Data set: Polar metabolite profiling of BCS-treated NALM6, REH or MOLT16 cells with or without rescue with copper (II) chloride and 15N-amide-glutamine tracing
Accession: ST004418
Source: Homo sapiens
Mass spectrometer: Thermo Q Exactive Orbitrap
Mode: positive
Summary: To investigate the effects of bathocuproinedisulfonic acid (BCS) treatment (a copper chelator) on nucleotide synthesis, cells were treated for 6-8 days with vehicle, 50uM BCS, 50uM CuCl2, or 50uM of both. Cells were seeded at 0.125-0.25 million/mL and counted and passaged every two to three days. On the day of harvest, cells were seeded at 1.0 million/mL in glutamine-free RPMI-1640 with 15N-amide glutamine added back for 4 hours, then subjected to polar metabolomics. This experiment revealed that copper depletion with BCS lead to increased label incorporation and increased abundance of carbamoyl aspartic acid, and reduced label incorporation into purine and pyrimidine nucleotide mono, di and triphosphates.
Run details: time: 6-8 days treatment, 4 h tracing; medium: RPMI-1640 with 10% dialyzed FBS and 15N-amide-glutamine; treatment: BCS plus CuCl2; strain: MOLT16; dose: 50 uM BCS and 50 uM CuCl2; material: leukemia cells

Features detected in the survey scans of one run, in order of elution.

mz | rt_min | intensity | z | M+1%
478.099 | 9.87 | 2.9e5 | - | -
691.134 | 9.87 | 2.3e5 | - | -
376.097 | 9.87 | 2.1e5 | - | -
177.033 | 9.87 | 1.2e5 | - | -
549.034 | 9.87 | 1.2e5 | - | -
168.012 | 9.87 | 1.2e5 | - | -
175.090 | 9.87 | 1.0e5 | - | -
309.078 | 9.87 | 9.4e4 | - | -
228.232 | 9.87 | 8.9e4 | - | -
132.102 | 9.87 | 8.2e4 | - | -
437.091 | 9.90 | 4.3e5 | - | -
530.055 | 9.90 | 3.4e5 | - | -
543.027 | 9.90 | 2.9e5 | - | -
172.072 | 9.90 | 2.8e5 | - | -
124.051 | 9.90 | 1.9e5 | - | -
310.112 | 9.90 | 1.9e5 | - | -
255.043 | 9.90 | 1.9e5 | - | -
193.109 | 9.90 | 1.7e5 | - | -
129.066 | 9.90 | 1.6e5 | - | -
430.035 | 9.90 | 1.5e5 | - | -
204.124 | 9.90 | 1.4e5 | - | -
120.045 | 9.90 | 1.4e5 | - | -
132.077 | 9.90 | 1.3e5 | - | -
152.101 | 9.90 | 1.3e5 | - | -
227.066 | 9.90 | 1.2e5 | - | -
272.999 | 9.90 | 1.2e5 | - | -
513.072 | 9.90 | 1.2e5 | - | -
139.087 | 9.90 | 1.0e5 | - | -
941.147 | 9.90 | 9.2e4 | - | -
308.089 | 9.92 | 4.2e5 | - | -
454.118 | 9.92 | 3.6e5 | - | -
292.113 | 9.92 | 2.8e5 | - | -
376.025 | 9.92 | 2.5e5 | - | -
196.061 | 9.92 | 1.9e5 | - | -
497.078 | 9.92 | 1.8e5 | - | -
336.139 | 9.92 | 1.5e5 | - | -
461.358 | 9.92 | 1.5e5 | - | -
190.050 | 9.92 | 1.5e5 | - | -
279.081 | 9.92 | 1.5e5 | - | -
90.091 | 9.92 | 1.3e5 | - | -
